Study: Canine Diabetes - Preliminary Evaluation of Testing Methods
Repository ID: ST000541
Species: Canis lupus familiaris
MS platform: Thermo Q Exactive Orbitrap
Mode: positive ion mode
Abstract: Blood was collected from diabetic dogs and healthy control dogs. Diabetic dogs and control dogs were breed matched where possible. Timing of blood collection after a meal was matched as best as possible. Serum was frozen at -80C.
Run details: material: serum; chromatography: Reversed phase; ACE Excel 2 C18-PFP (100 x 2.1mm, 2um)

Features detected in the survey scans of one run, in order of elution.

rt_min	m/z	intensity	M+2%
13.75	84.0576	9.2e4	-
13.76	297.2417	8.5e4	-
13.77	89.0081	5.5e5	-
13.77	82.0221	8.4e4	-
13.78	279.1010	4.0e5	-
13.78	482.3596	3.8e5	-
13.78	111.0508	2.3e5	-
13.78	251.0696	1.5e5	-
13.78	316.3202	1.1e5	-
13.78	347.1244	1.1e5	-
13.78	267.1947	1.0e5	-
13.82	572.3699	8.4e5	-
13.82	85.0760	3.3e5	-
13.82	314.6481	1.4e5	-
13.83	204.1378	4.9e5	-
13.83	480.3435	1.2e5	-
13.85	109.0226	5.8e5	-
13.85	89.0081	5.7e5	-
13.85	108.0228	2.0e5	-
13.86	110.9888	2.4e5	-
13.86	464.3122	1.2e5	-
13.86	91.0275	9.1e4	-
13.87	445.2551	2.6e5	-
13.87	111.9857	1.0e5	-
13.87	506.3239	7.8e4	-
13.89	89.0081	6.0e5	-
13.89	411.0926	3.0e5	23
13.89	389.1107	2.4e5	17
13.89	405.2621	1.1e5	-
13.89	371.1003	8.3e4	-
13.90	209.1531	5.4e5	-
13.90	85.0760	5.3e5	-
13.90	84.0637	4.1e5	-
13.90	92.5031	2.2e5	-
13.91	303.2309	8.5e5	-
13.93	92.0062	9.5e4	-
13.94	327.2498	1.1e5	-
13.94	322.2942	1.1e5	-
13.94	255.2308	9.2e4	-
13.94	207.5009	8.5e4	-
13.94	468.3074	7.9e4	-
13.95	508.3751	5.4e5	-
13.99	302.6482	1.1e5	-
13.99	325.1425	1.0e5	-
13.99	111.9847	8.8e4	-
14.00	548.3699	4.1e5	-
14.00	316.3203	1.2e5	-
14.00	92.0064	8.2e4	-
14.02	81.5204	8.4e5	-
14.02	89.0081	5.8e5	-
14.02	184.4850	1.1e5	-
14.03	78.9987	1.0e5	-
14.03	282.9094	9.9e4	-
14.04	84.0637	4.4e5	-
14.04	410.3467	1.5e5	-
14.07	112.0491	1.1e5	-
14.08	85.0760	9.0e5	-
14.08	91.0084	2.9e5	-
14.08	111.0512	2.5e5	-
14.08	304.1533	1.5e5	-
14.08	324.6668	1.0e5	-
14.08	532.3359	8.1e4	-
14.10	119.0134	1.7e5	-
14.10	70.9910	1.6e5	-
14.10	430.3765	1.2e5	-
14.11	283.2237	1.5e5	-
14.11	131.0223	1.2e5	-
14.11	261.2416	9.2e4	-
14.12	249.1842	6.3e5	-
14.12	366.3205	4.1e5	-
14.12	371.2760	2.1e5	-
14.12	349.2935	1.6e5	-
14.12	283.2624	1.1e5	-
14.13	233.1894	1.0e5	-
14.15	363.2187	3.3e5	-
14.17	158.9858	1.5e5	-
14.17	308.2211	1.3e5	-
14.18	322.2942	4.9e5	-
14.18	203.1062	4.3e5	-
14.18	327.2497	3.7e5	-
14.18	305.2676	2.6e5	-
14.18	429.3716	2.6e5	-
14.18	322.2367	2.3e5	-
14.18	161.0956	1.8e5	-
14.18	300.2888	1.5e5	-
14.18	215.9828	1.0e5	-
14.18	255.2311	9.7e4	-
14.20	213.1843	1.8e5	-
14.20	123.0488	1.3e5	-
14.21	181.9879	3.9e5	-
14.21	91.0083	2.8e5	-
14.21	372.3098	1.2e5	-
14.23	89.5066	9.1e5	-
14.23	89.0081	6.3e5	-
14.23	228.2680	2.0e5	-
14.23	112.0504	1.1e5	-
14.24	98.5150	8.8e4	-
14.25	92.0061	9.5e4	-
14.27	482.3231	2.7e5	-
14.27	297.2418	1.1e5	-
14.27	163.0751	8.5e4	-
14.28	251.1997	3.8e5	-
14.28	261.2417	2.3e5	-
14.28	283.2236	1.8e5	-
14.28	139.0750	1.2e5	-
14.28	274.2156	8.0e4	-
14.29	219.1737	4.5e5	-
14.29	502.3726	9.6e4	-
14.30	156.9903	3.6e5	-
14.32	89.5066	8.0e5	-
14.32	89.0081	6.2e5	-
14.32	109.0226	5.5e5	-
14.32	110.9899	2.7e5	-
14.32	269.2467	2.5e5	-
14.32	87.0553	1.2e5	-
14.32	111.9870	1.0e5	-
14.32	342.2773	8.0e4	-
14.33	283.2624	2.4e5	-
14.36	81.5204	5.7e5	-
14.36	91.0083	2.8e5	-
14.36	458.3466	2.0e5	-
14.36	343.7866	8.9e4	-
14.36	145.9537	7.9e4	-
14.39	328.3201	2.2e5	-
14.39	310.3094	2.1e5	-
14.39	350.3024	1.4e5	-
14.41	414.3202	2.5e5	-
14.41	701.5565	1.1e5	-
14.42	81.5204	4.5e5	-
14.42	419.2756	1.2e5	-
14.42	352.2890	9.3e4	-
14.43	311.1613	6.9e5	-
14.43	89.0081	6.0e5	-
14.43	283.2622	5.1e5	-
14.43	210.1272	3.1e5	-
14.43	310.1618	1.5e5	-
14.43	309.6631	1.1e5	-
14.43	332.6723	1.1e5	-
14.43	241.2155	8.3e4	-
14.45	546.3518	4.0e5	-
14.45	312.1593	2.6e5	-
14.45	227.1999	1.4e5	-
14.46	81.5204	4.9e5	-
14.46	290.1378	1.3e5	-
14.46	184.0729	8.9e4	-
14.46	311.6466	8.7e4	-
14.46	101.0344	7.9e4	-
14.48	310.6501	2.5e5	-
14.48	614.4824	1.1e5	-
14.48	504.3051	1.1e5	-
14.49	370.2939	2.8e5	-
14.49	375.2493	1.7e5	-
14.49	92.0062	1.1e5	-
14.49	512.4148	1.0e5	-
14.49	149.0229	9.5e4	-
14.49	153.1132	8.2e4	-
14.50	103.0864	3.5e5	-
14.50	111.0507	2.8e5	-
14.50	307.1894	1.4e5	-
14.52	277.1790	6.7e5	-
14.52	89.0080	5.4e5	-
14.52	262.1429	3.4e5	-
14.52	91.0083	3.0e5	-
14.52	328.3197	1.9e5	-
14.52	310.3094	1.8e5	-
14.52	112.0483	1.3e5	-
14.52	806.5630	9.5e4	-
14.52	141.5280	8.1e4	-
14.53	365.1346	4.2e5	-
14.53	570.4566	1.7e5	-
14.56	221.1530	1.4e5	-
14.56	398.3237	1.1e5	-
14.57	283.2624	4.1e5	-
14.58	163.0749	5.6e5	-
14.58	81.5204	3.9e5	-
14.58	343.1530	2.9e5	-
14.58	360.1793	1.9e5	-
14.58	403.2463	1.2e5	-
14.58	297.2413	7.9e4	-
14.60	526.4294	2.1e5	-
14.62	312.1589	7.9e5	-
14.62	310.1615	7.0e5	-
14.62	321.1645	4.0e5	-
14.62	302.1751	3.5e5	-
14.62	814.0114	9.5e4	-
14.62	330.1761	9.2e4	-
14.62	313.6591	7.9e4	-
14.63	104.1068	9.7e5	-
14.63	332.6723	8.6e5	-
14.63	320.1664	8.3e5	-
14.63	552.3291	6.7e5	-
14.63	309.6627	4.8e5	-
14.63	111.0382	4.7e5	-
14.63	121.0231	2.7e5	-
14.63	281.6615	1.8e5	-
14.63	543.3434	8.7e4	-
14.65	424.3620	2.5e5	-
14.65	330.6751	1.2e5	-
14.65	524.6853	1.2e5	-
14.65	551.3316	1.1e5	-
